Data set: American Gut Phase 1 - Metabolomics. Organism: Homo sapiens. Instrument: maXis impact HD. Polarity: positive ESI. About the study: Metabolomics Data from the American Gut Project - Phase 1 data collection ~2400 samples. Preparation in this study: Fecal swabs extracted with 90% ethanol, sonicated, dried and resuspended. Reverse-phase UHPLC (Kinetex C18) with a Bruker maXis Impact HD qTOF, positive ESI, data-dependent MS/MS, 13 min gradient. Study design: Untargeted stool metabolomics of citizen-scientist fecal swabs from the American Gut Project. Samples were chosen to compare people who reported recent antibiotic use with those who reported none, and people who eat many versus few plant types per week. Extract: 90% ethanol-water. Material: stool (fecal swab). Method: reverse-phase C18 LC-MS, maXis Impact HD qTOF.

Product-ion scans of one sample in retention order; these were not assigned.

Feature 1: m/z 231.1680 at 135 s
86.093=100 87.098=11 118.085=18 141.087=6 149.068=6 155.105=8 165.050=7 185.164=6 189.061=9 194.076=9 213.184=5 215.078=5 231.167=77

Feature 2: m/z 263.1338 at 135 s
261.128=100 263.133=30

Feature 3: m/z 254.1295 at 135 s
87.042=4 89.058=36 103.037=29 121.083=8 131.068=10 133.084=42 147.061=5 151.094=5 177.113=8 195.121=4 207.121=12 235.116=5 239.146=100

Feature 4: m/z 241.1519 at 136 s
89.058=100 90.061=46 91.058=6 107.068=7 133.084=54 134.088=50 139.051=5 151.093=7 152.098=6 177.110=7 178.112=16 195.121=8 196.124=7 239.142=5

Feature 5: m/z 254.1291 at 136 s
87.042=8 89.058=50 103.037=38 121.084=14 131.069=13 133.084=47 147.064=7 151.095=7 177.110=6 207.121=28 235.114=8 239.146=100 254.131=3

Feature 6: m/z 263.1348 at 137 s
261.129=100 263.135=20

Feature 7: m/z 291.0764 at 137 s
81.027=8 83.051=5 99.079=6 113.058=5 116.068=5 139.047=6 176.098=5 187.023=5 218.095=5 231.084=18 249.037=7 250.049=6 289.088=100 291.081=82

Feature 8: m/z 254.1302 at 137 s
87.043=9 89.058=35 103.037=44 103.073=4 121.083=18 131.068=9 133.084=44 147.063=7 151.095=6 177.111=8 195.120=4 207.121=20 235.115=8 239.148=100

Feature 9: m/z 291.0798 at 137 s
116.068=4 129.070=4 136.073=4 145.094=5 157.026=5 168.873=3 177.045=4 188.067=3 200.054=3 203.056=4 231.085=9 260.088=6 289.089=100 291.079=33

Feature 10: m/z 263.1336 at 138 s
87.042=5 245.086=5 261.130=100 263.134=42

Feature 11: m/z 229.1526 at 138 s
86.095=89 116.068=100 117.070=7 130.971=6 146.948=6 157.083=7 165.043=8 181.953=5 183.065=6 186.951=6 196.057=6 211.106=8 220.112=8 229.151=97

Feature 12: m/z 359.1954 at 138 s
102.055=6 110.093=6 132.071=6 147.033=6 174.118=7 182.064=6 188.055=6 213.162=7 233.118=11 240.102=6 312.118=6 341.189=7 357.180=14 359.197=100

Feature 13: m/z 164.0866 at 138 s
80.944=5 82.065=7 146.062=10 147.060=4 155.085=6 164.087=100

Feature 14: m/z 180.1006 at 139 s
82.064=11 105.032=9 113.981=5 115.047=8 142.063=5 152.069=6 162.090=11 170.024=6 171.065=9 171.095=75 172.075=6 173.044=8 174.046=7 180.100=100

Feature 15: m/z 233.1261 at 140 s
98.023=4 102.024=6 102.053=100 103.055=7 117.921=5 144.039=5 144.078=15 146.058=17 170.062=9 187.123=9 188.045=9 188.069=94 189.074=30 233.126=71

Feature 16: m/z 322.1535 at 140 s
164.071=4 303.139=100 304.140=8 305.146=3 320.105=3 322.158=18

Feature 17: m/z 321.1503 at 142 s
140.084=5 160.078=5 164.069=8 175.004=6 180.020=4 208.062=5 253.892=5 293.022=4 302.783=5 303.138=42 304.140=17 305.151=5 319.138=9 321.149=100

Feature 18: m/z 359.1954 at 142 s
102.090=7 136.115=10 186.062=8 187.086=14 194.086=7 199.097=9 219.115=7 223.135=8 225.173=7 245.105=9 338.297=7 357.206=7 357.677=7 359.198=100

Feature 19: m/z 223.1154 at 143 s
87.043=5 94.064=5 102.031=6 103.076=5 110.972=5 117.052=100 141.957=8 158.059=10 165.064=6 192.019=6 192.064=5 205.055=7 206.079=5 223.118=14

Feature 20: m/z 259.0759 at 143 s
138.065=5 141.059=4 155.123=6 174.073=5 177.065=6 180.021=4 181.089=4 196.093=4 216.082=5 230.136=7 235.992=5 240.084=6 240.913=4 259.075=100

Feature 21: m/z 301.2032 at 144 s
89.058=24 133.084=24 177.110=13 195.121=3 283.173=100 284.177=14

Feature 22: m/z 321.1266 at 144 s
261.130=8 303.141=4 319.085=4 319.134=100 319.182=6 321.129=87

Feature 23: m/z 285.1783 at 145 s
89.058=100 90.062=15 133.084=81 134.087=22 135.088=4 177.111=25 178.115=8 195.120=5 196.125=4 239.148=4 283.174=33 285.177=5

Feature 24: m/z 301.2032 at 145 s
89.058=20 133.084=23 177.110=12 283.173=100 284.177=13

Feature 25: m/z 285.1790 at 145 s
89.058=100 90.061=16 133.084=70 134.087=23 177.110=27 178.113=12 195.119=7 239.148=4 283.173=40 285.177=8

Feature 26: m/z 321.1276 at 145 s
261.129=8 319.134=100 321.132=11

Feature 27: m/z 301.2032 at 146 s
89.058=20 133.084=24 177.110=12 195.121=3 283.173=100 284.176=12

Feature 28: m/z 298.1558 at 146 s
87.042=6 89.058=48 103.037=31 131.067=7 133.084=38 147.064=4 163.094=5 175.095=4 177.110=20 221.139=3 239.146=3 251.146=8 279.143=3 283.173=100

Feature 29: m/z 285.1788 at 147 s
89.058=100 90.061=11 91.062=6 107.067=5 133.084=66 134.087=22 177.107=19 178.114=10 195.121=3 196.121=3 239.147=7 283.173=39

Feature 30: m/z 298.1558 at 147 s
87.041=6 89.058=45 103.037=44 131.068=12 133.083=50 147.061=8 163.093=4 175.094=8 177.110=27 195.119=4 239.147=4 251.146=9 283.174=100 298.156=3

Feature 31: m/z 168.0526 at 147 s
110.972=2 114.984=2 117.027=3 122.070=2 125.984=5 126.042=12 139.053=11 143.997=2 144.979=2 148.056=8 149.030=5 151.096=2 155.042=4 168.052=100

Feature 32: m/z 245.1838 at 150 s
86.094=100 87.095=8 88.101=6 130.082=8 132.032=6 170.056=6 175.121=6 186.020=6 189.132=8 191.100=7 196.095=8 199.184=6 219.099=7 245.184=79

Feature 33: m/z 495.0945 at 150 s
142.934=10 147.009=11 181.019=9 209.014=13 227.019=36 245.031=27 305.839=11 343.045=24 355.100=10 361.058=100 363.057=13 375.197=40 379.054=13 493.229=10

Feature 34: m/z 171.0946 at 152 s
83.069=2 94.073=2 96.046=1 100.016=1 109.052=2 115.051=3 117.058=2 135.070=1 146.055=4 148.022=2 160.075=7 165.857=1 166.955=1 171.095=100

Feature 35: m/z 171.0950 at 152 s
82.067=1 83.067=1 115.051=2 116.060=1 117.057=1 126.090=2 128.060=1 136.072=3 138.090=1 146.050=1 158.059=1 159.065=1 160.072=6 171.095=100

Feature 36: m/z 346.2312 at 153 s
89.058=43 133.084=47 134.087=5 177.110=19 183.076=6 221.135=4 239.148=4 283.173=4 327.200=100 328.203=33 329.205=4 344.225=5

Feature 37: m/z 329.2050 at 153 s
89.058=87 90.061=5 133.084=100 134.087=11 177.110=43 178.113=6 221.136=8 239.146=7 283.173=8 327.200=100 329.205=4

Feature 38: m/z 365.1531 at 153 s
305.153=9 321.122=2 363.161=79 365.155=100

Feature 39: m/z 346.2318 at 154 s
89.058=43 133.084=44 134.087=4 177.110=19 183.076=7 221.136=5 239.146=3 283.172=4 327.199=100 328.203=30 329.205=6 344.226=6

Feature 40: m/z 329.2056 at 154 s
89.058=85 90.062=5 133.084=100 134.087=11 177.110=44 178.113=5 221.137=8 239.146=7 283.173=8 327.200=92 329.205=5

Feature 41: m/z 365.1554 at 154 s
305.156=11 363.161=100 365.158=10

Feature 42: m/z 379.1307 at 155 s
188.075=4 233.069=4 277.092=3 278.102=3 319.134=16 377.139=100 379.131=73

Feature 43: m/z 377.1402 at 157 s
120.082=2 160.028=3 166.116=2 183.143=2 211.830=2 215.137=2 253.893=3 261.128=4 318.886=2 319.137=16 320.137=4 349.124=3 359.173=3 377.142=100

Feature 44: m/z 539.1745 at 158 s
121.037=7 250.061=6 275.087=6 299.095=7 358.175=6 402.193=6 419.227=16 421.217=9 439.226=9 487.219=6 501.720=9 521.186=6 537.213=11 539.174=100

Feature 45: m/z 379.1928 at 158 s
104.045=7 115.960=5 181.053=6 221.118=5 235.142=5 244.135=5 284.093=6 297.970=5 301.162=7 330.139=5 347.172=6 377.094=6 377.145=54 379.192=100

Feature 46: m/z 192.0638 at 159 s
84.077=3 118.045=4 128.043=10 131.080=4 132.021=3 133.067=4 133.094=3 146.057=100 147.062=4 150.055=3 171.092=6 172.975=4 192.063=37

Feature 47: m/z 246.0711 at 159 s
85.909=7 86.094=100 124.082=7 132.103=9 163.047=6 166.151=6 167.129=7 177.038=8 227.082=29 228.095=8 228.164=6 230.093=8 244.185=10 246.073=25

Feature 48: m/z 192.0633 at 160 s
76.019=8 128.047=8 146.016=8 146.060=100 149.967=7 154.966=7 166.909=8 184.102=8 186.091=5 192.063=57

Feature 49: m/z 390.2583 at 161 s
89.058=36 133.084=37 177.110=19 205.089=13 221.136=6 283.173=3 327.200=3 371.226=100 372.230=24 373.231=4 388.253=16

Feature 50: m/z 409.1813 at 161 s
110.979=1 138.032=1 158.970=1 182.058=1 201.110=1 212.080=1 213.072=4 251.082=2 349.184=5 350.185=2 391.873=1 396.044=1 407.189=21 409.180=100

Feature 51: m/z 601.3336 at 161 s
158.094=34 159.098=4 168.076=4 177.110=9 188.070=9 205.090=48 214.087=26 221.131=4 231.111=100 232.113=16 371.228=68 372.229=14 409.174=9 599.285=6

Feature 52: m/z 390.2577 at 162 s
89.058=34 133.084=36 177.110=18 205.089=7 221.136=4 327.200=3 371.226=100 372.230=20 373.232=4 388.253=16

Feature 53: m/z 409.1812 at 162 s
349.182=11 407.187=100 409.183=21

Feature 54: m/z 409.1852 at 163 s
349.182=14 407.187=100 409.188=9

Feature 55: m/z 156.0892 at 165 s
80.045=8 86.095=6 95.030=8 95.083=6 108.041=14 114.970=4 120.050=5 123.056=6 131.050=4 131.973=4 132.971=4 146.058=12 152.993=4 156.090=100

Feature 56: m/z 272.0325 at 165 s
92.048=11 108.043=14 116.026=4 156.009=100 157.012=6 158.006=5 272.033=6

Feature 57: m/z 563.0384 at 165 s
133.085=4 179.051=4 271.030=3 293.011=100 294.012=17 295.007=9 481.265=11 549.259=5

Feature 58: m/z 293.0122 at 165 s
124.112=5 132.083=7 136.079=6 151.104=5 156.008=5 159.044=5 163.030=5 187.979=6 210.146=6 234.072=6 239.158=5 272.889=5 275.131=7 293.013=100

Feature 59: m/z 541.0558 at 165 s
156.008=37 157.014=3 158.006=4 271.029=100 272.032=12 273.026=8

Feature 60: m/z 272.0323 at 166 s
92.047=9 108.042=15 116.026=4 156.009=100 157.012=8 158.005=4 272.032=7

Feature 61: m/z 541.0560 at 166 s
156.010=38 157.012=5 271.030=100 272.033=15 273.026=7

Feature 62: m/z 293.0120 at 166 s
102.089=9 125.090=7 127.073=5 127.111=9 133.079=9 170.055=5 183.075=12 185.127=8 190.948=6 206.069=5 272.088=8 275.083=6 281.103=7 293.011=100

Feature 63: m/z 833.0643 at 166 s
293.011=100 294.015=13 295.010=5 563.032=11 564.037=4 565.024=3

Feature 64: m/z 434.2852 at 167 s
89.058=29 133.084=36 134.087=3 177.110=22 221.137=7 227.103=4 265.163=3 327.198=3 371.226=3 415.253=100 416.256=24 417.257=5 432.280=33

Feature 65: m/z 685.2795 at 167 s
89.058=17 133.084=24 156.009=9 177.109=10 271.030=10 415.253=100 416.257=19 417.259=4

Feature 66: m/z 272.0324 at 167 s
92.048=11 108.043=20 156.010=100 157.013=6 272.033=4

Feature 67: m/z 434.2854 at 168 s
89.058=29 133.084=35 177.110=19 221.136=7 227.102=13 265.162=3 371.226=3 415.252=100 416.256=23 417.259=5 432.279=33

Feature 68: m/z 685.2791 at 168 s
89.059=16 133.085=20 156.009=7 177.110=15 271.030=9 371.223=3 415.253=100 416.257=21

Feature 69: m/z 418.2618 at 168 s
89.058=99 90.062=22 133.084=100 134.087=40 135.090=5 177.110=41 178.114=27 221.137=9 222.140=9 266.165=4 328.202=6 372.230=10 415.252=10 416.256=97

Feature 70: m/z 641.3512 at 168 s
205.089=4 227.102=100 228.105=5 434.228=10 434.729=5

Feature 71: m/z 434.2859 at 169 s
89.058=29 133.084=37 177.110=20 221.136=8 227.102=8 265.162=3 327.198=3 371.226=3 415.253=100 416.256=25 417.258=5 432.279=35

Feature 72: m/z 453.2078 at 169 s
393.209=13 451.213=100 453.210=28

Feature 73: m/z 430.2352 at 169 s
89.058=37 103.038=6 133.084=39 177.110=19 221.136=6 415.253=100 416.256=11

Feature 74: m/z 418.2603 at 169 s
89.058=93 90.061=18 133.084=97 134.087=38 177.110=44 178.113=29 179.114=4 221.136=10 222.140=9 328.202=5 372.229=7 415.253=11 416.256=100 418.258=4

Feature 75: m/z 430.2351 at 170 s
87.042=3 89.058=40 103.037=9 133.084=43 177.110=18 221.136=5 327.199=4 371.226=3 415.252=100 416.257=11

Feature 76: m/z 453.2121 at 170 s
393.208=12 451.213=100 453.213=10

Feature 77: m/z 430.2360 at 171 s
87.043=5 89.058=39 103.037=17 131.067=3 133.084=53 134.087=3 147.062=3 177.110=20 221.135=6 235.117=4 371.226=5 415.252=100 416.256=12

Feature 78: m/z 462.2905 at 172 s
87.042=77 89.056=40 103.037=68 133.082=54 175.096=28 191.089=25 327.193=26 339.203=27 371.233=43 407.189=68 443.209=73 444.205=26 460.236=56 462.285=100

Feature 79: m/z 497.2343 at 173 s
99.044=1 174.064=1 203.076=1 207.062=1 256.059=1 259.084=1 364.412=1 382.740=1 420.658=1 431.190=1 459.280=1 461.290=1 495.250=5 497.234=100

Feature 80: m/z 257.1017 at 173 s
138.031=31 146.037=11 147.035=17 160.043=33 160.990=14 178.998=24 182.056=23 204.068=12 205.014=26 222.017=10 231.028=8 235.089=14 249.039=29 257.102=100

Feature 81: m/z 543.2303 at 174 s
189.041=10 207.053=9 233.071=9 249.111=4 251.075=9 277.091=12 303.104=4 321.122=4 453.199=7 454.205=4 497.226=100 498.229=23 499.222=5 543.234=5

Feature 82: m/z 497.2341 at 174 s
437.231=6 495.240=60 497.235=100

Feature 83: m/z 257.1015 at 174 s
89.058=14 100.967=10 138.031=15 147.036=37 161.060=9 178.997=16 205.013=10 206.017=8 207.019=9 225.078=16 233.069=14 248.034=13 249.044=16 257.103=100

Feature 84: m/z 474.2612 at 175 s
87.042=3 89.058=37 103.037=6 133.084=40 177.110=21 221.136=6 265.163=4 459.279=100 460.283=14

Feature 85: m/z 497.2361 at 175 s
437.235=11 495.241=100 497.237=16

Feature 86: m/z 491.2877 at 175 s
87.042=10 89.058=30 103.037=45 131.069=7 133.084=36 147.062=9 175.094=6 177.111=14 191.089=7 235.115=6 437.235=25 473.258=100 474.263=23 491.287=22

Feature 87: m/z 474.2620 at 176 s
87.042=3 89.058=36 103.037=9 133.084=39 177.110=20 221.136=6 265.162=4 371.227=3 415.252=3 459.279=100 460.283=14

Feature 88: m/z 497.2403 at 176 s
437.235=10 495.241=100 497.240=10

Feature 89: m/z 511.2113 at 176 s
89.058=8 124.034=5 177.112=5 194.928=4 205.108=5 248.031=5 409.947=5 435.521=5 451.220=19 452.220=7 462.067=5 509.142=7 509.218=93 511.213=100

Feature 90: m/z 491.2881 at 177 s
87.042=6 89.058=18 103.037=31 133.084=22 177.110=11 191.089=8 221.137=6 235.115=9 279.142=6 437.232=14 473.258=100 474.264=24 475.269=7 491.286=19

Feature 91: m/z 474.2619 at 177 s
89.058=45 103.038=20 133.084=51 134.088=4 147.063=6 177.109=25 191.090=4 221.134=7 265.163=5 309.189=3 415.250=4 459.279=100 460.282=13
